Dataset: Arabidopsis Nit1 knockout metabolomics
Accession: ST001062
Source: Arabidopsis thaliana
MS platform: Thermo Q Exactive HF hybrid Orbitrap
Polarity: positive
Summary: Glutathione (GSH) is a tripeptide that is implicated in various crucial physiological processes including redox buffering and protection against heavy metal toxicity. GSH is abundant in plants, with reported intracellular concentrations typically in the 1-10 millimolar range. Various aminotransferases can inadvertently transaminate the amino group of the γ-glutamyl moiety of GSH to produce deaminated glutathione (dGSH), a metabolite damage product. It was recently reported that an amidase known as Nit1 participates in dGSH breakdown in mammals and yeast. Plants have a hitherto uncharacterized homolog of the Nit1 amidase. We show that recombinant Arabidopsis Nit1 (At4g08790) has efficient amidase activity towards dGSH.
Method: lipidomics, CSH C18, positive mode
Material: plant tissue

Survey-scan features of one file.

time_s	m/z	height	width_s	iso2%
243	855.5002	1.3e6	4	9
243	131.1625	1.1e6	4	-
243	802.5967	9.2e5	2	-
243	947.5711	5.9e5	2	-
244	769.4873	4.4e6	4	-
244	820.5498	3.7e6	3	-
244	599.4680	2.0e6	2	12
244	806.5792	1.9e6	2	-
244	959.5714	1.7e6	5	17
244	818.5311	9.0e5	2	-
244	156.1133	8.1e5	11	-
244	540.2347	7.1e5	2	-
244	563.4673	6.1e5	2	-
244	390.7629	5.9e5	3	-
244	281.1652	5.8e5	11	-
244	805.5590	5.3e5	2	-
244	909.5560	4.9e6	3	17
244	236.1678	1.5e6	16	-
244	160.0759	1.4e6	3	-
244	410.7783	1.3e6	3	-
244	622.4450	7.3e5	3	-
244	200.0739	7.2e5	10	-
244	206.0896	6.8e5	10	-
245	780.4813	1.5e6	3	12
245	214.0777	1.2e6	9	-
245	427.3940	7.3e5	3	-
245	757.4875	5.7e5	3	-
246	768.5637	3.7e6	3	16
246	561.4522	3.3e6	3	-
246	722.5345	1.4e6	2	10
246	800.5809	7.9e5	2	-
246	187.0618	7.8e5	10	-
246	832.5713	7.4e5	2	-
246	761.4625	7.3e5	2	-
246	311.2585	6.9e5	2	-
246	792.5560	3.1e6	3	-
246	717.4478	1.3e6	3	10
246	695.4651	1.2e6	8	-
246	785.5135	8.0e5	6	-
246	436.3425	7.6e5	8	-
246	838.5482	5.9e5	4	-
247	408.7733	8.6e5	3	-
248	324.2173	3.1e6	8	-
248	776.5205	3.0e6	4	-
248	301.1411	1.5e6	6	-
248	795.5031	1.2e6	4	19
248	300.1448	9.0e5	11	-
248	777.2328	1.9e6	3	39
248	750.5054	1.8e6	2	18
248	724.4914	1.3e6	3	-
248	182.1275	7.2e5	3	-
248	973.5866	6.5e5	2	-
248	738.5299	6.2e5	2	-
248	214.1021	1.2e6	12	-
248	216.0951	7.6e5	10	-
248	219.0478	6.4e5	11	-
249	141.0005	3.7e6	10	-
249	589.4829	3.5e6	2	6
249	188.6313	3.4e6	2	-
249	812.5798	3.0e6	2	-
249	776.2327	2.6e6	3	-
249	909.5547	2.5e6	3	-
249	188.6367	2.2e6	2	-
249	698.4747	1.9e6	2	-
249	188.8820	1.6e6	2	-
249	521.4570	1.1e6	2	-
249	366.2642	1.1e6	10	-
249	968.6317	1.1e6	3	-
249	710.5016	9.9e5	1	-
249	188.8875	9.6e5	2	-
249	190.6287	9.4e5	3	-
249	748.5409	9.1e5	2	-
249	958.6461	8.3e5	2	-
249	554.4936	6.6e5	2	-
249	313.2740	6.5e5	2	-
249	893.5896	6.4e5	2	-
249	415.7992	6.2e5	3	-
249	696.4689	5.7e5	8	-
249	350.2545	5.5e5	10	-
250	439.3941	1.1e6	2	-
250	563.4670	7.3e5	2	-
250	143.3694	6.0e5	3	-
250	190.6340	5.3e5	3	-
250	670.4692	3.5e6	2	13
251	686.4756	2.6e6	3	-
251	597.4891	8.1e5	8	-
251	772.5458	6.9e5	2	-
251	870.5931	5.9e5	2	-
251	710.4758	5.9e5	2	-
251	599.5051	1.8e6	2	-
251	604.4931	1.5e6	2	-
251	836.6269	1.5e6	2	-
251	731.5102	1.0e6	2	-
251	934.5702	6.9e5	1	-
251	545.4724	6.4e5	4	-
251	192.8721	6.3e5	2	-
252	793.5587	5.1e6	2	-
252	191.8840	4.7e6	2	-
252	749.5194	4.3e6	2	-
252	337.2740	4.2e6	2	-
252	810.5397	3.2e6	2	-
252	191.8896	3.0e6	2	-
252	308.2951	1.9e6	2	-
252	787.4774	1.9e6	2	22
252	788.5453	1.8e6	2	-
252	146.8640	1.3e6	2	-
252	808.5564	1.3e6	1	-
252	146.8677	9.9e5	2	-
252	447.3474	8.6e5	5	-
252	806.5362	8.1e5	2	-
252	307.2271	3.3e6	2	-
252	183.1376	7.7e5	2	-
253	547.4724	3.2e6	2	-
253	736.5139	2.8e6	2	-
254	232.1198	1.7e6	6	-
254	257.2113	4.5e6	3	-
254	184.0735	3.4e6	4	-
254	439.3786	3.1e6	3	-
254	780.1566	2.1e6	3	-
254	780.9704	1.7e6	4	-
255	215.0879	6.5e5	5	-
256	686.4767	4.0e6	3	-
256	961.5889	3.2e6	2	-
256	239.1535	1.7e6	3	-
256	239.1606	7.7e5	2	-
256	451.3576	4.4e6	2	-
257	757.5236	3.1e6	3	-
257	337.2742	2.7e6	4	-
257	153.3678	2.7e6	3	-
257	839.5603	1.8e6	4	-
257	925.5305	1.6e6	3	-
257	304.2105	1.6e6	4	-
257	503.3736	1.4e6	3	-
257	128.0620	6.4e5	2	-
257	153.6223	6.2e5	4	-
257	529.3892	5.8e5	2	-
258	153.3717	2.0e6	3	-
258	862.6407	1.8e6	3	-
258	497.3112	1.6e6	3	-
258	353.2691	7.4e5	2	-
258	543.4056	7.1e5	2	-
258	517.3900	5.8e5	3	-
258	819.5721	2.6e6	5	-
258	333.2427	2.2e6	4	-
258	153.6188	1.0e6	4	-
258	630.5089	2.5e6	3	-
258	792.9653	2.2e6	3	-
258	792.1410	1.5e6	3	-
259	417.3152	1.3e6	2	-
259	777.5417	1.2e6	4	-
259	143.6235	6.2e5	3	-
259	143.3693	1.9e6	3	-
259	143.3728	1.5e6	3	-
260	217.0890	9.8e5	4	-
260	190.8847	6.7e5	4	-
260	190.6286	2.6e6	3	-
260	767.4851	2.6e6	2	-
260	190.6340	1.7e6	3	-
260	190.8796	1.1e6	3	-
260	143.6203	8.3e5	3	-
260	790.5627	5.5e6	2	-
260	918.6145	2.3e6	4	-
260	556.4574	1.5e6	3	-
260	788.5236	1.1e6	2	-
260	747.6072	1.1e6	2	-
260	832.6071	1.0e6	1	-
260	143.8732	9.6e5	3	-
260	789.5368	8.8e5	1	-
260	800.5442	8.0e5	3	-
260	213.1364	8.0e5	2	-
260	143.8766	7.4e5	3	-
261	857.5163	9.1e5	5	-
261	582.5246	7.0e5	2	-
262	837.5401	5.5e6	2	-
262	767.5474	2.6e6	4	-
262	447.3475	8.6e5	2	-
262	307.2269	5.6e5	2	-
262	569.4362	5.4e5	2	-
262	752.5230	4.5e6	3	-
262	184.6235	4.1e6	2	-
262	641.5147	3.4e6	2	-
262	184.6288	2.8e6	2	-
262	774.5651	2.3e6	2	-
262	597.4883	2.1e6	2	-
262	184.8743	1.9e6	2	-
262	184.8796	1.3e6	2	-
262	784.5493	8.2e5	3	-
262	816.5169	4.2e6	3	18
263	716.5685	4.2e6	3	11
263	549.4884	1.0e6	3	-
263	214.1011	9.3e5	3	-
263	862.5725	6.2e5	2	-
263	760.4875	2.2e6	2	-
263	702.5523	9.0e5	2	-
263	462.1473	5.9e5	5	-
263	944.6319	1.5e6	3	10
263	341.3056	1.4e6	2	-
263	411.7864	1.4e6	6	-
263	926.5369	7.0e5	4	-
263	790.5369	6.0e5	3	-
